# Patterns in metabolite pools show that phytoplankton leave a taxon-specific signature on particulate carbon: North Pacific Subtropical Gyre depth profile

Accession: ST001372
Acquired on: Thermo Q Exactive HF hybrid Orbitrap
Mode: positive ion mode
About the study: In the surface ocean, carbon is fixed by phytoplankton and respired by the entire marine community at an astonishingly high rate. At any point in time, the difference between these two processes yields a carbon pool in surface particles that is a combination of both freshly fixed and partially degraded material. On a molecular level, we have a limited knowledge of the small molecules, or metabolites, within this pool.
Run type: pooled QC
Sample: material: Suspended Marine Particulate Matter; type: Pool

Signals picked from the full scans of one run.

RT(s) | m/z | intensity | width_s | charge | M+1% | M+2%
211 | 180.124 | 4.8e4 | 75 | - | - | -
212 | 297.127 | 4.5e4 | 3 | - | - | -
212 | 171.102 | 5.6e4 | 3 | - | - | -
213 | 418.553 | 7.4e4 | 6 | - | - | -
213 | 214.115 | 5.0e4 | 6 | - | - | -
213 | 200.991 | 4.7e4 | 27 | - | - | -
213 | 115.051 | 5.9e5 | 185 | - | - | -
213 | 488.728 | 6.6e4 | 4 | - | - | -
214 | 140.118 | 1.3e5 | 127 | - | - | -
215 | 302.208 | 4.7e4 | 5 | - | - | -
215 | 141.047 | 5.3e5 | 1 | 1 | 11 | -
215 | 129.055 | 3.0e5 | 2 | - | - | -
215 | 109.029 | 2.3e5 | 2 | - | - | -
215 | 145.050 | 2.1e5 | 1 | - | - | -
215 | 113.024 | 1.6e5 | 2 | - | - | -
215 | 126.055 | 1.4e5 | 1 | - | - | -
215 | 171.102 | 6.5e4 | 4 | - | - | -
215 | 196.126 | 6.2e4 | 2 | - | - | -
215 | 240.181 | 5.9e4 | 31 | - | - | -
215 | 173.117 | 4.6e4 | 10 | - | - | -
215 | 128.020 | 2.1e5 | 2 | - | - | -
215 | 251.186 | 8.9e4 | 8 | - | - | -
215 | 184.986 | 8.7e4 | 168 | - | - | -
216 | 122.072 | 4.2e5 | 188 | - | - | -
216 | 167.093 | 7.4e4 | 80 | - | - | -
216 | 126.006 | 6.0e4 | 2 | - | - | -
216 | 511.241 | 5.7e4 | 4 | - | - | -
216 | 271.118 | 5.2e4 | 14 | - | - | -
216 | 260.002 | 1.0e5 | 2 | - | - | -
216 | 273.167 | 8.4e4 | 8 | - | - | -
216 | 210.019 | 6.4e4 | 48 | - | - | -
217 | 415.254 | 7.1e4 | 3 | - | - | -
217 | 316.223 | 7.0e4 | 7 | - | - | -
217 | 432.281 | 1.6e5 | 4 | 1 | 22 | -
217 | 279.171 | 5.2e4 | 3 | - | - | -
218 | 154.134 | 9.4e4 | 146 | - | - | -
218 | 178.109 | 5.0e4 | 122 | - | - | -
219 | 231.116 | 3.5e5 | 1 | - | - | -
219 | 171.102 | 6.5e4 | 9 | - | - | -
220 | 204.196 | 6.7e4 | 4 | - | - | -
220 | 163.098 | 1.1e5 | 174 | - | - | -
220 | 273.116 | 5.5e4 | 4 | - | - | -
220 | 95.546 | 5.1e4 | 10 | - | - | -
221 | 124.044 | 1.1e5 | 8 | - | - | -
221 | 206.045 | 9.9e4 | 4 | - | - | -
221 | 142.052 | 6.7e4 | 7 | - | - | -
221 | 94.546 | 3.6e5 | 12 | - | - | -
221 | 94.547 | 2.1e5 | 10 | - | - | -
221 | 184.030 | 5.0e4 | 13 | - | - | -
221 | 194.060 | 4.8e4 | 15 | - | - | -
222 | 241.105 | 8.1e4 | 3 | - | - | -
222 | 180.575 | 8.9e4 | 6 | - | - | -
223 | 216.096 | 1.2e5 | 16 | - | - | -
223 | 285.205 | 7.1e4 | 3 | - | - | -
223 | 446.260 | 6.5e4 | 3 | - | - | -
223 | 399.223 | 1.4e5 | 3 | - | - | -
223 | 444.281 | 1.2e5 | 3 | - | - | -
223 | 153.114 | 1.1e5 | 64 | - | - | -
223 | 151.098 | 8.6e4 | 35 | - | - | -
223 | 250.180 | 6.6e4 | 4 | - | - | -
224 | 421.205 | 2.5e5 | 3 | 1 | 18 | -
224 | 416.249 | 3.2e5 | 3 | 1 | 19 | -
225 | 239.089 | 3.0e5 | 4 | 1 | 12 | -
225 | 279.171 | 2.2e5 | 4 | - | - | -
225 | 262.165 | 1.2e5 | 4 | - | - | -
225 | 142.052 | 5.7e4 | 5 | - | - | -
225 | 375.163 | 4.7e5 | 3 | 1 | 17 | -
225 | 335.170 | 1.9e5 | 3 | 1 | 19 | -
225 | 234.134 | 1.1e5 | 3 | - | - | -
225 | 353.217 | 6.8e4 | 4 | 3 | 44 | -
225 | 331.137 | 4.8e4 | 3 | - | - | -
225 | 326.181 | 4.6e4 | 3 | - | - | -
225 | 136.062 | 7.5e5 | 2 | 1 | 6 | -
225 | 398.239 | 2.5e5 | 3 | 1 | 16 | -
225 | 111.044 | 2.2e5 | 2 | - | - | -
225 | 173.081 | 1.7e5 | 3 | - | - | -
225 | 115.039 | 7.5e4 | 5 | - | - | -
225 | 111.081 | 4.9e4 | 6 | - | - | -
226 | 370.208 | 4.2e5 | 3 | 1 | 18 | -
226 | 260.186 | 8.4e4 | 4 | - | - | -
226 | 180.575 | 4.8e4 | 3 | - | - | -
226 | 217.107 | 6.1e5 | 1 | - | - | -
226 | 200.991 | 5.4e4 | 8 | - | - | -
227 | 136.087 | 1.2e5 | 167 | - | - | -
227 | 214.064 | 5.3e4 | 44 | - | - | -
227 | 171.102 | 4.9e4 | 2 | - | - | -
229 | 180.575 | 5.4e4 | 4 | - | - | -
229 | 141.047 | 3.4e5 | 3 | - | - | -
229 | 113.024 | 1.9e5 | 1 | - | - | -
229 | 111.044 | 1.8e5 | 1 | - | - | -
229 | 109.029 | 1.2e5 | 2 | - | - | -
229 | 145.050 | 1.0e5 | 1 | - | - | -
229 | 171.101 | 5.2e4 | 1 | - | - | -
230 | 200.991 | 4.6e4 | 4 | - | - | -
231 | 338.181 | 6.3e4 | 4 | - | - | -
231 | 366.213 | 7.9e4 | 4 | - | - | -
231 | 343.137 | 1.0e5 | 4 | - | - | -
232 | 375.163 | 2.4e5 | 3 | 1 | 17 | -
232 | 370.208 | 2.2e5 | 3 | 1 | 17 | -
232 | 398.239 | 1.3e5 | 3 | 1 | 20 | -
232 | 335.170 | 1.1e5 | 3 | - | - | -
232 | 329.150 | 1.1e5 | 3 | - | - | -
233 | 151.092 | 7.0e4 | 4 | - | - | -
233 | 171.102 | 5.1e4 | 5 | - | - | -
233 | 231.123 | 4.9e4 | 3 | - | - | -
234 | 142.123 | 8.2e4 | 8 | - | - | -
235 | 170.118 | 1.4e5 | 4 | - | - | -
235 | 188.128 | 1.1e5 | 4 | - | - | -
235 | 233.186 | 7.6e4 | 4 | - | - | -
235 | 98.985 | 1.0e5 | 134 | - | - | -
235 | 172.133 | 7.2e4 | 11 | - | - | -
236 | 146.060 | 2.0e5 | 3 | - | - | -
236 | 129.055 | 7.4e5 | 2 | - | - | -
236 | 123.056 | 6.0e5 | 1 | - | - | -
236 | 99.045 | 5.8e5 | 1 | - | - | -
236 | 109.029 | 5.4e5 | 1 | - | - | -
236 | 152.017 | 5.2e5 | 3 | 1 | 6 | -
236 | 145.050 | 3.9e5 | 1 | - | - | -
236 | 113.024 | 2.8e5 | 1 | - | - | -
236 | 126.055 | 2.3e5 | 1 | - | - | -
236 | 183.078 | 1.4e5 | 4 | - | - | -
236 | 132.102 | 8.0e4 | 1 | - | - | -
236 | 142.051 | 7.4e4 | 1 | - | - | -
236 | 196.126 | 7.2e4 | 2 | - | - | -
236 | 171.102 | 6.8e4 | 5 | - | - | -
236 | 223.118 | 6.4e4 | 2 | - | - | -
236 | 138.055 | 6.4e4 | 5 | - | - | -
236 | 199.097 | 5.2e4 | 27 | - | - | -
236 | 173.117 | 5.2e4 | 19 | - | - | -
239 | 350.218 | 3.6e5 | 3 | 1 | 17 | -
239 | 322.186 | 8.6e4 | 3 | - | - | -
239 | 162.055 | 4.8e4 | 4 | - | - | -
239 | 211.097 | 4.7e4 | 5 | - | - | -
239 | 287.149 | 2.6e5 | 3 | 1 | 13 | -
239 | 327.142 | 9.6e4 | 3 | - | - | -
239 | 111.021 | 3.7e5 | 57 | - | - | -
239 | 229.107 | 5.7e4 | 3 | - | - | -
240 | 290.160 | 4.8e4 | 3 | - | - | -
240 | 179.093 | 1.3e5 | 16 | - | - | -
240 | 200.991 | 6.0e4 | 13 | - | - | -
241 | 109.029 | 5.4e5 | 2 | - | - | -
241 | 141.047 | 5.0e5 | 2 | 1 | 12 | -
241 | 129.055 | 3.3e5 | 2 | - | - | -
241 | 113.024 | 2.3e5 | 1 | - | - | -
241 | 99.045 | 2.1e5 | 2 | - | - | -
241 | 126.055 | 1.4e5 | 2 | - | - | -
241 | 200.038 | 1.1e5 | 2 | - | - | -
241 | 320.171 | 7.1e5 | 3 | 1 | 15 | -
241 | 342.153 | 4.0e5 | 3 | 1 | 17 | -
241 | 365.229 | 9.0e4 | 3 | - | - | -
241 | 171.102 | 5.5e4 | 4 | - | - | -
241 | 306.191 | 4.6e4 | 3 | - | - | -
242 | 216.096 | 1.2e5 | 24 | - | - | -
243 | 329.150 | 8.7e4 | 3 | - | - | -
243 | 212.119 | 6.2e5 | 3 | 1 | 12 | -
243 | 94.546 | 1.6e5 | 8 | - | - | -
244 | 111.021 | 3.7e5 | 3 | - | - | -
244 | 188.564 | 1.4e5 | 97 | - | - | -
245 | 287.149 | 1.9e5 | 5 | - | - | -
245 | 304.166 | 6.6e4 | 4 | - | - | -
245 | 214.115 | 4.9e4 | 41 | - | - | -
245 | 350.218 | 2.3e5 | 4 | 1 | 21 | -
246 | 110.072 | 1.8e5 | 109 | - | - | -
246 | 327.142 | 6.2e4 | 4 | - | - | -
246 | 322.186 | 5.6e4 | 5 | - | - | -
247 | 158.003 | 6.6e4 | 283 | - | - | -
248 | 476.307 | 1.1e5 | 2 | - | - | -
248 | 366.213 | 7.1e4 | 3 | - | - | -
248 | 328.721 | 5.8e4 | 3 | - | - | -
248 | 123.046 | 5.0e4 | 12 | - | - | -
248 | 171.102 | 4.9e4 | 6 | - | - | -
248 | 343.137 | 1.9e5 | 3 | - | - | -
248 | 338.181 | 6.5e4 | 3 | - | - | -
249 | 279.171 | 3.2e5 | 4 | 1 | 14 | -
249 | 520.278 | 5.3e4 | 4 | - | - | -
250 | 94.546 | 1.4e5 | 11 | - | - | -
250 | 416.721 | 5.7e4 | 3 | - | - | -
251 | 143.040 | 1.6e5 | 319 | - | - | -
251 | 123.046 | 5.0e4 | 1 | - | - | -
251 | 461.566 | 4.6e4 | 2 | - | - | -
252 | 320.724 | 1.9e5 | 3 | 2 | 29 | -
252 | 111.021 | 3.7e5 | 8 | - | - | -
253 | 144.982 | 3.3e5 | 4 | - | - | -
253 | 146.981 | 1.4e5 | 4 | - | - | -
253 | 272.186 | 5.8e4 | 4 | - | - | -
254 | 216.096 | 8.5e4 | 25 | - | - | -
254 | 252.080 | 2.3e5 | 2 | 2 | 16 | -
254 | 405.136 | 2.2e5 | 2 | - | - | -
254 | 382.150 | 1.6e5 | 2 | - | - | -
254 | 377.146 | 9.4e4 | 2 | - | - | -
254 | 260.067 | 6.6e4 | 2 | - | - | -
254 | 417.159 | 5.1e4 | 2 | - | - | -
254 | 123.046 | 4.6e4 | 3 | - | - | -
255 | 384.162 | 1.3e5 | 3 | - | - | -
255 | 231.567 | 4.9e4 | 2 | - | - | -
255 | 344.870 | 4.8e4 | 2 | - | - | -
255 | 465.231 | 5.7e5 | 3 | 1 | 19 | -
255 | 443.249 | 5.2e5 | 3 | 1 | 21 | -
255 | 488.307 | 4.8e5 | 3 | 1 | 23 | -
255 | 468.245 | 7.4e4 | 4 | - | - | -
